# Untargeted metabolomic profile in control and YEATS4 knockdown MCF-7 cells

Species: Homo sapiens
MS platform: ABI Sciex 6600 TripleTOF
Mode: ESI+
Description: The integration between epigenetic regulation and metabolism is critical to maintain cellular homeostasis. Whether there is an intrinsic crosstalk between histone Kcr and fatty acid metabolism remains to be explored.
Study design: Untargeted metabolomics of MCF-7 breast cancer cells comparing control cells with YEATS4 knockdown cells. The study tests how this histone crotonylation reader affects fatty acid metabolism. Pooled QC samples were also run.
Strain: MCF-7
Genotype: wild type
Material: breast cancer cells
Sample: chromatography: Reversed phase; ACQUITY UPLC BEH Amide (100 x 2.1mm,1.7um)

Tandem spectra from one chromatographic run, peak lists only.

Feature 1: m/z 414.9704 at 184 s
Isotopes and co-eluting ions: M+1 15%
59.0382 20
86.0988 20
93.0730 20
103.9760 20
131.0213 20
136.0654 40
143.1789 20
148.0800 20
150.9912 20
152.0326 20
157.1382 20
165.0683 20
166.1933 20
170.9685 20
180.0667 20
180.9352 20
185.1735 20
256.9702 100

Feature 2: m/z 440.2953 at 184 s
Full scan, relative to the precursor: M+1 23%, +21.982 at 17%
44.0514 100
84.9175 25
87.0481 25
92.8887 25
97.0395 25
104.1093 75
137.0705 25
140.9260 25
181.0884 50
182.9921 50
184.0793 100
213.9848 25
224.0926 25
229.1638 50
249.7849 25
256.9747 75
257.1144 25
373.7264 50

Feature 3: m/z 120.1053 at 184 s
40.9047 29
43.0221 33
44.0533 29
48.9084 29
51.9257 29
53.9316 29
56.0523 33
58.0704 33
59.0598 33
67.0472 33
71.9162 33
74.0629 67
77.0409 33
79.0147 33
94.9876 33
95.9874 33
102.0959 100
108.1281 33

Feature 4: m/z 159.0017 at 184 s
41.0387 6
42.0387 6
54.9863 73
56.9662 11
60.0500 6
61.9854 6
71.9555 36
73.9529 6
76.9287 36
98.9775 100
104.8693 6
114.0420 6
115.0573 6
117.0634 6
120.0365 6
130.0691 11
131.0679 6
142.0678 11

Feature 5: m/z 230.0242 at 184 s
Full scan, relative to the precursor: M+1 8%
54.0411 50
82.9847 50
84.0842 50
86.8660 100
96.9993 50
97.9901 50
98.9831 100
106.9752 50
124.0090 100
149.1096 43
149.9138 43
151.1864 43
153.9604 43
156.1356 50
156.9691 43
157.9072 43
184.0945 50
187.1447 50

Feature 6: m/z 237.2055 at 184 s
45.9290 6
46.0653 32
52.9955 6
57.0723 25
59.0404 6
80.0512 6
82.0350 6
86.1079 6
98.0611 6
98.9817 6
100.0500 6
107.0610 13
108.0448 13
110.8988 6
117.0482 6
123.0952 6
125.0740 100
147.8732 6

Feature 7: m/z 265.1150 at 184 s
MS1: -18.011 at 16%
82.0299 14
84.0456 5
112.0428 8
136.0654 100
148.0629 4
178.0807 6

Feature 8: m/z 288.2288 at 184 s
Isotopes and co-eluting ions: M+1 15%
60.0838 5
85.0289 100
136.0654 13
288.2287 6

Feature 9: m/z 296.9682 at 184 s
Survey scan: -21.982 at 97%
55.0510 33
56.0176 33
59.0631 33
62.0639 33
75.0093 33
77.9391 33
82.9873 33
85.0341 67
137.0047 33
138.0628 33
144.0833 33
154.9455 33
171.0548 100
182.0182 33
196.1342 33
196.9499 67
210.0823 33
214.9706 100

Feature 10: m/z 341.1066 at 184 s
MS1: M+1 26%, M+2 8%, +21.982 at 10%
46.0663 25
59.0566 25
71.0168 50
77.0866 25
98.9775 50
102.0206 25
107.0566 25
120.9853 25
124.0779 50
153.0776 25
156.0724 25
161.9504 25
192.0442 50
196.9499 50
214.9603 100
222.0608 50
258.9859 50
264.0768 50

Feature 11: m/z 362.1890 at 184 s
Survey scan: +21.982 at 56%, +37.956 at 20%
59.9107 50
72.0831 100
86.1027 50
88.0066 50
112.0026 50
116.9433 50
139.8669 50
142.9872 50
146.0587 50
147.0830 100
170.0509 50
172.9477 50
174.0325 50
185.9201 50
195.0729 50
196.1225 50
215.1169 50
332.1349 100

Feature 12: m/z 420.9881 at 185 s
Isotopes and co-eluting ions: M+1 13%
51.0022 25
57.0712 25
59.0631 25
70.9742 25
94.0026 25
98.0736 25
104.9960 50
124.0090 25
140.0665 25
150.0395 25
172.0746 25
180.9825 25
186.0293 100
192.9177 25
230.0263 75
256.9769 75
338.9879 50
376.2737 50

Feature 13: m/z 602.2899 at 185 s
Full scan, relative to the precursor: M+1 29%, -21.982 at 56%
66.8861 9
70.0760 9
124.8446 9
129.0852 9
196.8987 9
197.2360 9
198.0144 9
198.9053 9
218.9055 9
261.2957 9
286.8180 9
294.2341 9
300.9081 9
320.2993 9
328.8799 9
333.0756 9
558.2701 17
602.2928 100

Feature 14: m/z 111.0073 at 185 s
54.0359 12
55.0416 6
56.0544 6
81.0502 51
82.0553 100
83.0641 12

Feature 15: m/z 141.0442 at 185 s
43.0193 20
54.9874 100
55.9913 40
57.0468 40
58.9583 20
68.0567 20
69.0446 20
71.0500 20
71.9531 60
73.0877 20
74.0254 20
74.8913 20
81.0514 20
82.0592 40
83.0014 20
98.9803 40
99.9797 60
111.0084 20

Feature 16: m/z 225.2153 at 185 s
56.9651 20
69.0703 20
70.0666 20
71.1009 20
72.0497 20
82.0642 20
83.0001 80
96.0797 60
101.0124 80
101.9525 80
105.0377 40
111.0084 100
111.1476 20
122.9658 20
124.0278 80
125.0064 20
130.8990 20
139.1216 20

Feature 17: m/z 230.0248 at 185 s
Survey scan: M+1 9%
44.0495 40
46.0653 20
59.0663 20
79.0522 20
82.9988 20
84.0829 40
85.0276 20
86.0975 20
96.9951 20
101.9567 20
111.0054 40
124.0075 100
129.0644 20
138.0281 20
141.9924 20
142.8310 17
153.1176 20
198.7825 20

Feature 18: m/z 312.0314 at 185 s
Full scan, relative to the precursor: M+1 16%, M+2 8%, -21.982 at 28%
98.9789 34
124.0090 100
136.0654 12
138.9758 8
142.0209 8
186.0350 58

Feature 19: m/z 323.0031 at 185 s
59.0620 11
90.1127 11
98.9747 57
104.9960 23
107.1191 11
112.9043 11
124.0153 11
127.0891 11
136.0703 23
136.1703 11
137.0771 11
164.0731 11
168.1849 11
222.9286 23
240.9947 100
251.9552 23
259.0108 46
306.1944 23

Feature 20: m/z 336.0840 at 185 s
70.0290 50
97.9511 100
98.9719 50
100.0922 50
103.0623 50
104.1179 50
120.0827 50
185.0549 50
190.0260 50
193.9948 50
205.1817 50
213.1099 50
222.8825 50
230.8583 50
234.9268 50
270.7830 50
275.9226 100
295.2112 50

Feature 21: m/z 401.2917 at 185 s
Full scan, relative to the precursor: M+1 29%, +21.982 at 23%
44.0505 9
59.0587 9
68.0694 9
86.0988 53
93.8964 9
107.0930 9
136.0637 18
137.8564 9
148.9947 9
180.9504 9
182.0940 9
185.1716 100
189.1301 18
207.7787 9
213.1694 18
265.1101 9
268.1530 9
270.9587 9

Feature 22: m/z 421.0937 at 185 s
54.9051 12
86.0831 12
92.9008 12
121.8510 12
124.0106 12
146.8632 12
180.9825 12
186.0293 100
194.0789 12
204.0358 12
215.0221 12
230.0241 49
256.9837 24
283.9689 24
333.0576 24
338.9775 24
376.2791 88
421.0892 24

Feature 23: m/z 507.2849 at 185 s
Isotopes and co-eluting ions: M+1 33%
48.9989 20
54.9843 20
70.0654 20
85.0782 20
102.0802 20
120.0996 20
120.8678 20
124.0075 40
153.1106 40
155.1310 20
184.0774 60
199.7903 20
201.1115 100
229.1085 60
230.0220 40
279.1771 40
376.2709 40
410.2302 40

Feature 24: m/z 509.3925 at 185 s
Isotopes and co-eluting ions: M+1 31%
60.0838 9
66.8850 9
104.1136 9
113.1359 9
134.1443 9
136.0686 17
147.0796 17
157.0043 17
177.1181 9
184.0736 100
229.1064 9
231.0954 9
231.8544 9
234.7911 9
257.7751 9
258.1475 9
507.2812 17
509.3979 17

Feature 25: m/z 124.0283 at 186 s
42.0360 100
81.0552 7
83.0001 9
111.0054 4

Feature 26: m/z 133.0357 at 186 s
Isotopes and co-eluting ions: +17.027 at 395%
40.0224 86
42.0350 100
43.0184 86
44.0588 86
45.0334 86
45.9148 86
47.9957 86
49.0441 86
52.0574 86
52.9689 86
54.0235 86
60.0522 86
61.0122 86
63.8941 86
67.0011 86
72.0044 100
74.9265 100
115.0377 100

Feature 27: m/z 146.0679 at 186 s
41.9249 17
43.0184 80
44.0020 17
45.9833 17
47.0511 17
55.9020 17
56.0513 17
58.0896 17
58.8904 17
61.0122 100
72.0843 20
87.0442 60
91.0611 40
96.9938 20
100.0655 20
107.1206 20
118.0676 60
130.0322 20

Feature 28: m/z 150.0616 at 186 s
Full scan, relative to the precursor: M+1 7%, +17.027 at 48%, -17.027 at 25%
41.0288 20
42.0350 20
43.0461 20
44.0514 40
45.0325 40
53.0385 20
55.0207 20
56.0523 20
58.0661 20
60.9913 100
65.0394 40
66.0417 40
67.0564 60
70.0690 60
87.0075 60
93.0580 60
94.0653 80
122.0682 60

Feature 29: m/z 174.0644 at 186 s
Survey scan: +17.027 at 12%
43.0184 5
56.0481 5
61.0122 7
74.9326 5
122.0931 5
130.0674 100
156.0759 5
157.0835 7

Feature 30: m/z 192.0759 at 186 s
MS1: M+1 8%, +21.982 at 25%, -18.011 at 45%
43.0184 15
56.0513 100
61.0122 72
68.0509 12
74.0242 9
87.0311 11
98.0611 53
102.0575 12
104.0548 59
133.0365 23
144.0681 10

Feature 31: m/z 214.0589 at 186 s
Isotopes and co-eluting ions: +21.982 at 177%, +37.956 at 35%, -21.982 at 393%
56.0492 100
61.0144 60
68.0497 20
74.0254 40
76.9299 20
77.0409 20
81.0717 20
87.0586 20
90.8788 20
98.0624 100
102.0589 20
104.0563 80
111.8659 20
124.8477 20
132.8745 20
133.0495 20
139.0404 20
140.0964 20

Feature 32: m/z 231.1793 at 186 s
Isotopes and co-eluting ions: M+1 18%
55.0541 16
72.0831 100
86.1001 12
189.0683 5

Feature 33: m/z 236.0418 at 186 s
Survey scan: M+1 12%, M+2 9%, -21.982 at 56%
43.0175 33
49.9895 33
55.0520 33
68.9780 33
72.0831 100
74.9302 33
76.9312 33
83.9541 33
97.0298 33
98.9803 67
100.0528 67
100.9828 33
117.9897 33
134.8892 33
136.0801 33
137.0984 33
144.0749 33
150.0980 33

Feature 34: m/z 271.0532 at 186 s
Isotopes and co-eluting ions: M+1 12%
56.9662 7
97.9943 7
124.0075 100
137.0606 7
186.0350 7
212.1672 7

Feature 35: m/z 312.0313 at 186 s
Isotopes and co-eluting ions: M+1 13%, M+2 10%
45.0343 13
47.9315 6
56.9662 6
59.0317 6
67.9338 6
71.0879 6
73.0312 6
85.0419 6
92.0413 6
97.9984 6
123.0624 6
124.0106 100
127.0574 6
128.1067 6
136.0686 19
138.0281 13
154.9472 13
186.0370 84

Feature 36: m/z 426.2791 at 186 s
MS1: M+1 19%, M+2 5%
44.0514 63
62.0606 32
95.0835 16
104.1036 16
121.9068 16
124.0075 16
136.0736 16
164.9563 16
166.9551 16
186.0350 32
283.9571 32
285.2540 100
288.1667 16
312.3683 16
317.2431 32
317.7715 16
320.0050 16
354.0585 16

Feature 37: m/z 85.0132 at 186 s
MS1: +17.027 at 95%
41.0261 33
42.0359 100
43.0386 67
44.9768 29
49.9795 29
51.9317 29
55.0759 29
56.0512 29
56.9703 29
57.9771 29
58.9269 29
59.9508 29
62.0826 29
62.9248 29
68.0287 33
68.9756 29
69.9454 29
81.0804 33

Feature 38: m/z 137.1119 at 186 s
42.0377 9
55.0300 26
66.0222 9
67.0286 17
68.9837 9
78.0233 9
81.0703 17
82.0399 35
83.0256 17
92.0304 17
93.0308 9
94.0693 51
95.0464 9
108.0417 9
109.0872 9
110.0389 43
119.0360 69
120.0455 100

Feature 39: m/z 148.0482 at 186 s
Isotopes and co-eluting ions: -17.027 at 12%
42.0350 6
44.0504 46
57.9878 5
58.9971 100
85.0119 50
86.9942 11

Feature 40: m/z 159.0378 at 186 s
43.0654 7
54.9852 52
57.9921 8
58.9960 15
71.9566 23
76.0191 8
76.9335 15
82.9948 8
85.0158 15
86.0660 8
95.0902 8
98.9787 100
108.1249 8
118.0552 8
124.1168 8
130.0688 8
131.0693 8
132.0849 8

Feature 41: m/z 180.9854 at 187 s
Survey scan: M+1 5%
54.9873 7
98.9787 100

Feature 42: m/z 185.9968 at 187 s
54.9904 5
56.9692 5
71.9566 5
84.9951 11
98.0637 5
98.9787 100
103.0094 5
113.0101 5
126.0248 5

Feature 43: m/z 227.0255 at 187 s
46.0510 50
59.0651 50
65.0393 50
69.0690 50
72.9434 100
74.0035 50
83.0883 50
84.9990 50
96.0492 50
98.0637 50
103.0094 100
103.9773 100
113.0086 50
123.0388 50
125.1020 50
169.1355 100
171.0894 50
172.0946 50

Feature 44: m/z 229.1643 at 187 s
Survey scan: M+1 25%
48.9034 9
63.9176 9
67.0367 9
74.9337 9
84.0841 100
84.9627 9
88.0513 9
98.9731 9
112.0054 9
137.0818 9
146.9225 36
155.0327 9
169.9901 9
192.9369 9
212.0706 18
214.8116 9
215.2670 9
227.1955 9

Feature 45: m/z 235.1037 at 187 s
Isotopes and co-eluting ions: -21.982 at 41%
43.0220 33
74.9349 33
83.0345 33
84.0828 33
91.0582 33
95.0162 33
98.9787 67
109.0725 33
130.8843 33
136.0651 67
140.9074 33
154.0229 33
155.0782 33
179.1134 100
189.0795 33
191.1626 33
192.1666 33
209.8518 33

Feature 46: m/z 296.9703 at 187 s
46.9114 33
48.9811 33
73.0491 33
80.9476 33
86.0426 33
98.9759 67
100.0020 33
102.0673 33
102.8939 33
104.0633 33
110.9193 33
122.0665 33
145.9939 33
146.9668 33
149.9067 33
151.0341 33
196.9594 67
214.9661 100

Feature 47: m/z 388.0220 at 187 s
47.0655 12
57.0722 12
65.9035 12
70.9302 12
71.0866 35
75.9456 12
85.0301 46
89.0630 12
98.9745 23
101.0617 35
101.9523 12
111.0452 35
121.0763 12
129.0562 100
148.0473 35
214.9579 23
256.9832 46
311.2336 23

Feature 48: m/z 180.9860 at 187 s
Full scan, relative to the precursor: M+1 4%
54.9862 9
98.9787 100

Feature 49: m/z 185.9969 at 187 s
54.9883 4
71.9542 4
84.9964 6
96.9991 4
98.9773 100
102.9694 4
106.0699 4
113.0101 4

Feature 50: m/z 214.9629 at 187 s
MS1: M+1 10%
56.9671 14
64.0199 14
67.0539 14
74.0954 14
74.9337 29
75.0457 14
80.9526 29
87.0558 14
98.9759 100
112.9235 29
113.9788 14
126.9748 14
138.8497 14
147.9994 14
154.9347 83
164.0296 14
168.0698 14
169.2049 14

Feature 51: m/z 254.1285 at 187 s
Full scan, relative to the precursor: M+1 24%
52.9156 4
59.0597 7
69.0351 4
77.0383 4
80.0234 4
88.0262 4
98.9829 4
108.0680 4
114.0704 4
115.0632 4
120.0655 4
153.0669 4
154.9312 4
157.0586 4
172.9492 4
212.0788 19
226.0868 7
254.1255 100

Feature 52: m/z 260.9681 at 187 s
82.9999 50
83.9154 25
98.9773 100
99.9796 75
102.9680 50
119.0345 25
128.1446 25
130.0672 50
141.0409 25
148.9944 50
158.0270 25
161.0553 25
180.1550 25
186.1517 25
189.1588 25
214.9537 25
224.0585 25
254.1367 100

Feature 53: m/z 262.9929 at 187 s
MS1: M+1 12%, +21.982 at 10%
40.9505 14
43.0100 14
53.0220 14
98.0289 14
99.0249 14
101.0094 27
101.9580 14
104.9958 100
106.0569 14
115.0255 27
124.0761 14
143.0659 14
149.0373 14
155.0659 14
158.0623 14
191.0577 27
222.0813 27
232.0852 77

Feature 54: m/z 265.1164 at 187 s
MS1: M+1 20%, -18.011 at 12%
82.0297 14
136.0668 100
148.0678 6
178.0785 15

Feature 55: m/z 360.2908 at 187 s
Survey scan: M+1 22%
60.0837 19
68.9604 9
72.0806 9
82.0361 9
83.0858 19
85.0301 68
95.0943 9
97.1016 9
98.9801 9
99.9880 9
103.0436 19
136.0651 100
145.0581 19
178.0710 19
187.1097 19
214.9682 19
283.2064 19
360.2942 28

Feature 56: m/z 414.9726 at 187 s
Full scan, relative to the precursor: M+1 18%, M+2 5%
80.8945 20
81.1019 20
117.0738 20
124.8648 20
125.8403 20
136.0635 20
145.0818 20
150.0788 20
157.9669 20
159.0959 20
179.2075 20
194.9646 20
205.0243 20
210.2490 20
215.9728 20
218.1718 40
224.0901 20
256.9742 100

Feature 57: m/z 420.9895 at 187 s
59.0597 12
73.0791 12
78.0904 12
104.9987 24
128.9621 12
136.0602 12
137.0785 12
148.9944 12
155.1885 12
159.9230 12
170.9645 12
179.9344 12
180.0796 12
180.9803 37
256.9764 37
338.9795 49
376.2730 100
412.4470 24

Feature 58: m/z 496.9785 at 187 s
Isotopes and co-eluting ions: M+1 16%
59.0630 50
78.9571 50
89.0590 100
104.0360 50
129.0594 100
133.0882 50
174.1063 50
184.0732 50
188.9462 50
200.1218 50
227.7869 50
229.1974 50
242.9661 50
256.9810 100
262.3048 50
270.3317 50
274.9798 50
376.2784 100

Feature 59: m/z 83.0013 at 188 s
42.0349 100

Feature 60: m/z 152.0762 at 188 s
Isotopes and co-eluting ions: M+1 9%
54.9851 6
65.0415 16
67.0550 13
77.0431 9
79.0557 6
92.0532 100
93.0618 6
106.0669 9
107.0752 18
108.0839 62
124.0791 9
152.0755 34

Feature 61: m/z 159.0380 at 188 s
43.0210 4
48.9024 4
54.0347 4
54.9893 22
56.9671 9
71.9529 18
76.9297 18
92.0505 4
98.9800 100
108.0839 9
113.1355 4
117.0494 4
118.1436 4
141.8162 4
152.0720 4
152.9989 4
153.9565 9

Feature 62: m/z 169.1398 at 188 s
53.0393 9
57.0689 18
59.0640 9
64.9814 9
68.0530 9
75.0760 9
78.0369 9
81.0436 9
82.0284 18
82.9986 18
93.0767 9
95.0695 18
96.0491 100
98.0496 64
109.0856 18
110.1022 18
123.0699 18
134.0658 18

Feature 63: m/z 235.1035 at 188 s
44.9833 33
56.9649 33
59.0575 33
68.9953 33
82.0296 33
88.0525 33
98.9758 100
103.0235 33
112.0484 33
113.0518 33
115.8664 33
118.0627 33
132.8871 33
133.0361 33
136.0600 33
137.0503 33
145.1053 33
155.0727 67

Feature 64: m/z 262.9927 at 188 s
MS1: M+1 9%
50.0381 20
98.9772 60
100.0286 20
101.0107 20
104.9957 100
115.0253 80
124.9384 20
128.1031 20
135.1109 20
147.0774 20
149.0577 20
159.0904 20
160.1219 20
162.0841 20
199.1050 40
222.0789 80
232.0977 40
233.0922 40

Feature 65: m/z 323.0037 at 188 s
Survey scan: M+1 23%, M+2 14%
62.0095 5
66.8894 5
73.0790 10
81.0854 5
98.9772 54
104.9985 5
125.1364 5
126.8654 5
136.0600 5
144.0880 5
167.0599 5
169.8085 5
170.9551 5
177.9208 5
178.0502 5
187.9717 5
222.1229 10
241.0005 100

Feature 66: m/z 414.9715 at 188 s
58.0755 14
60.9966 7
80.9437 7
95.0613 7
98.9828 7
112.9084 7
115.0253 7
127.1172 7
136.0666 14
137.0701 7
150.8457 7
158.0869 7
167.9439 7
171.1517 7
256.9761 100
274.9748 20
312.9364 14
327.9799 14

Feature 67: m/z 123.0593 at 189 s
41.0287 10
42.0358 68
51.0261 7
53.0403 7
78.0344 67
80.0510 100
82.0589 10
94.0637 7
95.0668 7
96.0449 10
106.0322 10
123.0590 17

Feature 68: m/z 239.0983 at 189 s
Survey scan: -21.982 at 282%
98.9786 100
137.9881 6

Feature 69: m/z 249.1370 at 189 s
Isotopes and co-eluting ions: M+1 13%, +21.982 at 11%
52.0400 18
55.0425 18
56.0522 70
61.0142 52
68.0171 18
72.0841 100
74.0627 35
81.0461 18
84.9911 18
98.1136 18
98.9786 35
102.0373 18
104.0517 35
104.9798 18
113.0294 18
118.0703 35
118.9730 18
170.9330 35

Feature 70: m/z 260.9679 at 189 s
41.9402 9
44.9682 9
56.9660 9
60.0574 9
74.0119 9
74.8959 9
98.0009 9
98.9800 100
99.9794 18
101.9536 9
102.9636 9
118.0657 9
130.0655 9
131.1383 9
132.9600 9
134.9247 9
139.8283 9
158.0321 18

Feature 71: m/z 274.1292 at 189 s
54.0140 33
60.0792 33
70.0640 33
71.0877 33
77.0259 33
85.0364 33
88.0789 67
98.9800 67
106.0944 33
109.0694 33
115.0434 33
116.0329 33
147.9890 33
151.0529 33
157.0813 100
159.0921 33
161.8820 33
173.0803 67

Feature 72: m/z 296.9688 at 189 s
69.0712 16
73.0478 16
81.0727 16
98.9772 16
110.8437 16
111.0051 16
123.0652 16
152.8876 16
154.9345 48
166.0587 32
172.9213 16
185.0085 16
194.9329 16
195.9369 16
196.7699 16
196.9434 48
214.9597 100
232.9764 32

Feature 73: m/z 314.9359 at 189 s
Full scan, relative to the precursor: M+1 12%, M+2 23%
80.0434 11
84.0595 11
97.0890 11
98.9772 100
101.8798 11
119.8853 11
128.1540 11
129.0353 11
130.0719 11
136.0699 11
136.8661 11
154.9345 11
166.0931 11
179.0662 11
196.9493 11
210.0898 11
232.9249 44
256.9716 81

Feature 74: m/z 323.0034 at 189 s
59.0607 5
73.0766 22
98.9772 73
104.0631 5
104.9942 5
105.8788 5
130.9260 5
144.0728 5
180.9876 11
207.0818 5
213.9101 5
230.9943 5
232.9270 5
235.9503 5
240.9983 100
254.0065 5
259.0100 16
306.2009 11
